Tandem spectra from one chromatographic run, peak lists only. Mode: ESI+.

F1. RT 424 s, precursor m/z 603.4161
strong (>30%): 495.256 145.101 270.123 239.097 312.851 513.826 517.314 185.894 261.205 317.284 213.043 545.375 222.901 265.955

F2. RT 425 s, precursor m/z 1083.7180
strong (>30%): 421.256
medium (5-30%): 422.256 171.066 153.055 685.432 227.127 423.262
weak (<5%): 686.438 422.326 361.234 309.130 687.448 135.043 310.130

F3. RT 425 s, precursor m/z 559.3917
strong (>30%): 147.114 125.033 181.889 182.099 265.131 254.945 557.363 557.485 552.356 556.804 513.519 306.149 385.958 513.393

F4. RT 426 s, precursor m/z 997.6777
strong (>30%): 685.434 686.438
medium (5-30%): 335.218 687.441 336.231
weak (<5%): 337.233 333.354 688.447 682.750 337.279 223.088 687.262 212.831 471.182

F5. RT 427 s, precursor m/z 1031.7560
strong (>30%): 369.294 370.296 685.439 373.255
medium (5-30%): 685.403 349.282 552.627 370.127 518.324 584.284 641.942 356.182 372.378 534.029

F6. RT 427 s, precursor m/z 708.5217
strong (>30%): 495.268 551.336 608.404 607.378 552.335 607.391 663.447 669.453
medium (5-30%): 439.199 440.199 706.535 59.962 230.096 496.267

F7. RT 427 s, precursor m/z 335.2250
strong (>30%): 168.031 124.041
medium (5-30%): 95.084 127.880 135.118 121.969 196.104 218.869 185.022 140.036 149.035 227.246 104.064 206.131

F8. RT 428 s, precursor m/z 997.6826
strong (>30%): 685.435 686.438
medium (5-30%): 335.217 687.436
weak (<5%): 336.222 688.449

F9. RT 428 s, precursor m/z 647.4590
strong (>30%): 335.218
medium (5-30%): 336.221 223.099 376.971 645.780
weak (<5%): 243.090 645.593 331.808 643.920 177.965 424.226 137.141 257.922 269.861

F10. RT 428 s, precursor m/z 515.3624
strong (>30%): 469.305 342.895 137.052 211.087 359.250 284.167 305.888 253.074 329.160 105.070 350.738 135.091 282.050 450.192

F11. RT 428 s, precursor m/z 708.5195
strong (>30%): 495.258 607.394 399.201 553.334 399.224 383.140 439.185 551.327 552.325 496.263 538.685 706.482 705.446 183.026

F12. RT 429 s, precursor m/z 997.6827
strong (>30%): 685.433 686.437
medium (5-30%): 335.220 687.446 336.217
weak (<5%): 337.218 335.269 685.666 332.329 703.454 663.457 333.158 268.964 688.423

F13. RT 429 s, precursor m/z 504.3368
strong (>30%): 236.129 504.330 444.307 254.141 392.211 163.114 190.120 93.063 145.100 158.867 148.111 482.342 446.327
medium (5-30%): 420.329

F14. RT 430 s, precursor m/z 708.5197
strong (>30%): 551.322 607.380 495.256 552.334 439.203 383.139 315.306 435.130
medium (5-30%): 504.339 664.499 440.198 370.959 171.113 608.394

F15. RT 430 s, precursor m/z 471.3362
strong (>30%): 471.334 425.317
medium (5-30%): 361.229 211.139 362.418 193.077 430.225 240.126 194.985 185.788 254.027 355.975 277.022 281.856

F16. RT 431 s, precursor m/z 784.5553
strong (>30%): 122.096 106.065 124.085
medium (5-30%): 685.426 123.091 496.270 686.438 122.121 81.874 631.455 452.813 259.131 219.108 687.485

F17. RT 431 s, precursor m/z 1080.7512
strong (>30%): 418.287 685.443 416.280 686.424 419.289 516.029
medium (5-30%): 135.005 637.175 361.221 420.308 132.987 420.344 345.176 371.158

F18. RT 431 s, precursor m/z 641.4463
strong (>30%): 639.417 108.084 283.265 154.156 365.246 215.172 422.837 426.183 564.375 305.251 170.094 607.579 639.383 563.355

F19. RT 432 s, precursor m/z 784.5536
strong (>30%): 122.097 124.086 252.874
medium (5-30%): 121.884 125.024 607.400 687.421 522.688 685.437 125.073 439.183 270.129 378.820 439.029

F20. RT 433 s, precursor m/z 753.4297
strong (>30%): 685.434 686.433 711.374 709.375 750.497 749.514 488.164 713.365 94.068 184.127 374.305 417.383 423.771 563.369

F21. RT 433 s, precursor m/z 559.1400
strong (>30%): 557.485 209.025 302.060 209.886 231.087 280.978 117.093 355.075 133.976 557.428 225.043 284.999 538.851 281.053

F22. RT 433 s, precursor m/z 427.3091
strong (>30%): 199.769 198.127 329.983 286.166 397.257 212.141 145.098 183.045 382.310 370.342 293.192 238.076 129.132 249.119

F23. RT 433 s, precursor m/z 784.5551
strong (>30%): 122.096 685.443 123.092 607.398 495.242 628.743
medium (5-30%): 566.345 439.226 496.259 238.144 439.202 63.953 116.053 124.086

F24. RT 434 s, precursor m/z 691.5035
strong (>30%): 688.442 691.504 687.437
medium (5-30%): 551.313 184.892 379.231 689.450 256.103 290.160 288.917 413.279 508.651 687.736 425.276

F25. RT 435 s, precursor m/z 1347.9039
strong (>30%): 685.434 686.436
medium (5-30%): 687.438
weak (<5%): 688.434

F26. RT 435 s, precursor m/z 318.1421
strong (>30%): 141.023 161.096 114.011
medium (5-30%): 143.017 138.090 116.004 133.101 143.089 178.123 83.927 220.885 140.952 106.059 134.101

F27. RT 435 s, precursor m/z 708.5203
strong (>30%): 551.325 706.485 705.473 495.260 607.389 496.268 496.280 603.225
medium (5-30%): 610.388 633.437 343.861 439.198 441.207 261.105

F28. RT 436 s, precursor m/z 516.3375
strong (>30%): 516.330 202.122 344.174 248.128 266.139 404.200 456.310 220.131 230.118
medium (5-30%): 175.112 119.051 249.128 203.131 174.129

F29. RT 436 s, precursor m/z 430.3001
strong (>30%): 318.167 279.159
medium (5-30%): 259.115 349.895 300.130 193.116 139.075 184.113 217.176 122.095 419.141 107.087 428.335 319.168

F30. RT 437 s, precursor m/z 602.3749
strong (>30%): 274.149 256.128 292.152 542.343 228.136 201.124 229.135 148.113 517.360 246.151 218.154 194.790 143.926 56.071

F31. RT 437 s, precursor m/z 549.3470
strong (>30%): 377.185 489.318 225.076 547.384 437.224 161.063 92.857 325.093 230.159 101.069 298.336 75.046 84.962 336.950

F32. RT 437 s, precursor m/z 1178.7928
strong (>30%): 516.327 517.333
medium (5-30%): 519.311 685.439 404.208 518.318 249.129 248.127 518.325 518.345 400.235 521.320 518.487 266.143

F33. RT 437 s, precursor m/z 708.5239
strong (>30%): 495.268 607.384 551.326 663.441 439.214 608.387 384.146 706.477 440.209 552.367 383.137 456.760
medium (5-30%): 606.706 316.221

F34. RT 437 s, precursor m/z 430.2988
strong (>30%): 318.170
medium (5-30%): 209.079 134.984 167.065 241.154 150.098 268.140 369.220 428.302 290.105 202.119 374.224 140.999 178.124

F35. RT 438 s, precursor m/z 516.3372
strong (>30%): 248.126 266.138 516.330 456.307 175.110 202.123 344.178 404.205 249.135 267.141
medium (5-30%): 220.130 243.152 405.203 457.311

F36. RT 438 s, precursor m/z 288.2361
strong (>30%): 272.200 273.205
medium (5-30%): 258.185 230.153 232.178 256.171 245.176 217.142 274.204 216.136 263.154 217.887 189.011 171.105

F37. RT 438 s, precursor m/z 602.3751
strong (>30%): 292.151 542.349 274.142 223.142 145.068 275.144 256.135 310.166 490.240 516.314 486.300 50.027 228.141 409.254

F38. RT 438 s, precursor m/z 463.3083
strong (>30%): 212.106 173.096 461.392 294.106 413.125 202.088 260.093 109.102 296.143 189.025 227.038 352.230 239.060 165.162

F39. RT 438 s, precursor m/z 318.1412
strong (>30%): 141.022 161.099 114.011
medium (5-30%): 116.007 131.089 142.026 234.046 133.102 127.129 306.870 121.105 152.198 143.090 134.103

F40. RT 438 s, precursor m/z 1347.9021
strong (>30%): 685.435 686.436
medium (5-30%): 687.437
weak (<5%): 688.441

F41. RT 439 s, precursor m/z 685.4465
strong (>30%): 498.273 628.383 683.454 272.169 440.207 665.326 328.203 475.251 495.265 543.540 497.265 441.207 490.981 581.223

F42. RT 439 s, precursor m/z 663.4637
strong (>30%): 495.264 439.201 383.140 551.326
medium (5-30%): 496.264 552.327 440.205 327.077 607.386 251.046 384.146 553.336 608.395 661.445

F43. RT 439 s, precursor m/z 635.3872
strong (>30%): 575.351 463.232 205.090 523.231 572.384 632.398 520.276 233.085 291.086 70.901 464.233 572.395 633.418 263.097

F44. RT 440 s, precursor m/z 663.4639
strong (>30%): 495.262 439.203 383.143 551.326 496.267
medium (5-30%): 607.388 440.202 327.076 552.331 384.144 608.388 609.406 307.104 252.054

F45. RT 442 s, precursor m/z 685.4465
strong (>30%): 213.135 358.921 609.397 441.233 440.194 519.993 129.990 302.842 596.864 155.111 243.130 469.886 573.061 682.401

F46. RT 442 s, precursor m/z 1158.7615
strong (>30%): 496.293 685.438 686.433
medium (5-30%): 497.303 687.426 496.370 501.413 423.349 498.315 472.760 1157.239 179.167 391.128 532.346

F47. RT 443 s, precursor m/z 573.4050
strong (>30%): 184.892 241.203 496.284 545.947 266.098 284.804 429.526 164.927 182.999 489.320 556.502 261.096 322.156 310.303

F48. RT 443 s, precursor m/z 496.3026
strong (>30%): 407.220 243.214 481.869 127.109 170.099 184.895 146.100 230.123 158.118 105.074 387.186 167.047 433.338 219.099

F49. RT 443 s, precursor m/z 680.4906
strong (>30%): 551.330 495.261 439.199 496.267 607.386 552.332
medium (5-30%): 608.396 383.140 440.195 327.075 678.478 328.075 664.448 439.938

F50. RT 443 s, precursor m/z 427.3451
strong (>30%): 427.340
medium (5-30%): 299.175 174.133 385.254 158.967 200.808 356.193 357.129 271.111 105.070 320.155 330.786 387.268 313.294

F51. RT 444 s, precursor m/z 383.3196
strong (>30%): 383.317 95.082 207.175 212.779 158.098 367.318 151.036 185.008
medium (5-30%): 119.085 135.083 151.141 196.120 309.193 184.106

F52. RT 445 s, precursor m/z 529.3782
strong (>30%): 296.229 319.155 345.250 112.957 211.069 472.311 107.087 309.886 509.476 527.395 141.072 120.082 173.128 268.189

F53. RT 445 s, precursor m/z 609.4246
strong (>30%): 164.107 184.886 472.205 566.448 406.300 307.902 230.993 300.781 439.211 320.881 396.214 549.327 607.819 200.151

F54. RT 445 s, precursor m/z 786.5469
strong (>30%): 122.096 123.089 551.319 107.070 124.096 439.202
medium (5-30%): 158.960 685.424 552.309 253.894 495.260 77.997 573.161 527.316

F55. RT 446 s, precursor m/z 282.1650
strong (>30%): 226.100 120.057 119.085 282.161 135.080 184.117 107.049 181.072 227.102 185.124 183.087 184.068 105.069 183.065

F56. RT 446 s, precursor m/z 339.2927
strong (>30%): 152.021 157.141 153.140 238.168 154.122 180.034 129.965 111.084 130.070 158.975 170.094 262.052 323.139 302.222

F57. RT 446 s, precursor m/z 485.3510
strong (>30%): 130.011 248.155 164.156 483.349 124.948 128.951 148.115 303.075 384.980 141.108 137.057 439.333 212.115 286.220

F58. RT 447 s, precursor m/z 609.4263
strong (>30%): 541.681 266.995 172.059 567.396 189.121 553.296 195.071 453.440 607.375 129.986 441.325 263.119 301.991 370.230

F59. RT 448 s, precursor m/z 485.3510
strong (>30%): 485.349
medium (5-30%): 483.370 167.975 297.165 425.310 467.449 181.109 209.077 264.911 482.246 256.824 335.269 119.014 276.850

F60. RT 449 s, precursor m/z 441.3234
strong (>30%): 401.294 222.981 231.105 354.173 177.167 352.672 144.079 129.053 245.033 329.167 126.923 124.913 159.113 226.164

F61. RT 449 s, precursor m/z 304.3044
strong (>30%): 302.245 286.221
medium (5-30%): 91.054 248.206 230.144 194.249 266.979 210.125 247.175 272.201 246.177 258.130 287.235 174.083

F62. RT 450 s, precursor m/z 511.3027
strong (>30%): 275.118 482.276 48.941 309.193 133.870 276.125 193.053 166.996 247.166 129.986 503.297 383.195 495.287 113.061

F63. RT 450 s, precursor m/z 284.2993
strong (>30%): 185.118 116.109 282.221 196.113 168.086 100.075 195.113 171.105 109.098 144.135 240.237 69.078 164.980 102.089

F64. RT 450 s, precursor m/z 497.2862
strong (>30%): 441.211 442.226 339.216
medium (5-30%): 309.204 107.087 213.162 343.271 235.055 151.078 135.095 252.052 312.850 495.275 114.958

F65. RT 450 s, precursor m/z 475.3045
strong (>30%): 251.046 307.109 363.171
medium (5-30%): 252.048 308.115 364.170 147.113 472.314 473.363 269.059 105.072 84.970 240.796 198.129

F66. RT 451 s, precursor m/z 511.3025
strong (>30%): 276.115 509.162 135.072 507.825 202.116 175.143 305.738 131.091 481.297 493.375 467.327 121.923 197.128 403.234

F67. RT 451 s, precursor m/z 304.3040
strong (>30%): 302.243 230.147 212.235 286.215 272.196
medium (5-30%): 301.843 160.104 106.072 287.248 288.220 150.096 245.173 191.163 201.113

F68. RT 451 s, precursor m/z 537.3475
strong (>30%): 497.277 498.280
medium (5-30%): 195.057 441.215 107.048 535.327 533.840 213.072 211.060 269.129 252.039 344.426 99.084 177.055

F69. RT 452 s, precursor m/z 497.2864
strong (>30%): 441.218 495.269
medium (5-30%): 442.222 494.556 443.228 123.120 492.783 235.043 229.201 246.162 385.164 313.816 137.006 318.821

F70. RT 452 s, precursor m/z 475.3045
strong (>30%): 251.047 307.108 363.173
medium (5-30%): 308.113 252.048 175.015 147.117 309.102 473.330
weak (<5%): 148.130 253.053 417.224 364.176 361.752

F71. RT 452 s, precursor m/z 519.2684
strong (>30%): 479.270 517.372 480.269 185.089 174.052 185.903 508.925 206.223 363.171 268.144 514.832 197.078 227.188 469.339

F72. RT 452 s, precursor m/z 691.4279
strong (>30%): 691.418 520.259
medium (5-30%): 519.265 688.463 443.267 687.450 306.205 56.981 491.406 583.318 688.423 117.093 331.210 640.425

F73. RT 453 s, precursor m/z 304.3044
strong (>30%): 302.247 287.223 212.228 286.215 91.057
medium (5-30%): 304.309 235.877 226.853 157.103 287.140 150.008 194.113 231.817 245.167

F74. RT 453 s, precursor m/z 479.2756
strong (>30%): 251.049 252.051 175.018
medium (5-30%): 307.112 147.114 308.120 253.052 363.173 472.064 364.180 135.119 421.109 133.106 363.165

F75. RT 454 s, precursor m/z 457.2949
strong (>30%): 401.223 402.226 289.101 345.164 346.162
medium (5-30%): 123.016 129.993 290.108 148.121 177.042 400.322 414.016 159.981 126.968

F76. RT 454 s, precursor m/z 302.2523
strong (>30%): 286.216 287.220 272.201 174.089
medium (5-30%): 230.159 270.183 288.227 212.239 285.874 202.127 256.164 245.183 259.148 204.028

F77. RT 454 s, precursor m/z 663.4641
strong (>30%): 495.269 439.204 551.325 661.479 383.138 497.249 327.083
medium (5-30%): 496.264 328.067 519.265 184.890 440.208 552.333 251.046

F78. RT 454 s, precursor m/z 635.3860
strong (>30%): 251.091 189.100 211.094 205.085 325.167
medium (5-30%): 575.346 632.451 633.470 233.079 95.053 498.264 580.351 187.072 351.204

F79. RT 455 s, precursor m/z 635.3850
strong (>30%): 251.092 211.098 187.074 205.084 575.346 633.417 269.103 233.075 223.102 303.158 193.088 632.421 133.103 159.079

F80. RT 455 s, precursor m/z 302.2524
strong (>30%): 302.248 286.216
medium (5-30%): 272.197 287.224 288.225 93.065 117.061 248.193 174.098 242.200 83.887 210.986 240.142 256.170

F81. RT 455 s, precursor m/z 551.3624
strong (>30%): 549.337 185.082 225.075 489.321 551.355 437.211 438.198 439.224
medium (5-30%): 180.079 184.889 440.242 491.325 233.134 437.987

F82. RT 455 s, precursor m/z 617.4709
strong (>30%): 237.113 244.849 262.113 383.257 341.938 284.284 561.284 470.025 208.134 497.242 271.803 470.323 138.065 353.314

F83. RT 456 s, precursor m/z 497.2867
strong (>30%): 441.219
medium (5-30%): 289.794 133.102 109.100 495.369 273.200 135.118 328.791 385.146 155.084 312.805 492.116 192.102 404.866

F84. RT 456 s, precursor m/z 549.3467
strong (>30%): 185.081 437.221 225.075 363.176 226.082 439.225 207.066 179.071 489.323 161.062 438.221
medium (5-30%): 188.913 189.055 248.093

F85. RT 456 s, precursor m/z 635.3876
strong (>30%): 251.093 187.077 575.356 633.432 632.393 205.094 632.441 520.286 325.164 159.085 633.071 215.067 234.082 209.083

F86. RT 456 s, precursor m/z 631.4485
strong (>30%): 251.091 187.078 205.090 233.077 223.091 215.163 290.153 247.065 322.231 463.233 133.985 228.947 572.397 141.071

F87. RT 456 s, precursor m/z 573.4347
strong (>30%): 573.430
medium (5-30%): 461.332 488.309 151.151 78.015 151.195 408.965 324.353 487.364 315.291 105.066 128.062 289.147 285.806

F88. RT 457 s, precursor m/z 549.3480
strong (>30%): 225.075 161.059 133.066 207.066 179.069 189.053
medium (5-30%): 377.195 151.080 226.075 437.215 489.319 378.195 180.073 134.067

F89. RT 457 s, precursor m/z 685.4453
strong (>30%): 519.269 386.192 225.888 276.059 263.139 395.850 545.320 552.351 683.786 506.476 668.910 363.229 416.701 433.214

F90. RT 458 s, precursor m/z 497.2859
strong (>30%): 441.217 286.200 495.264 322.860 300.158 438.320 495.389 201.150 244.908 494.432 221.092 200.862 130.072 183.008

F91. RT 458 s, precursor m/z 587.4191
strong (>30%): 587.412
medium (5-30%): 585.492 519.252 520.256 132.989 294.297 533.946 312.330 242.126 583.914 378.727 184.882 541.307 94.079

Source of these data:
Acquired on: maXis
Sample: run type: standard; dose: 10 µM; extract: methanol
Title: NIH Pharmacologically Active Library
Accession: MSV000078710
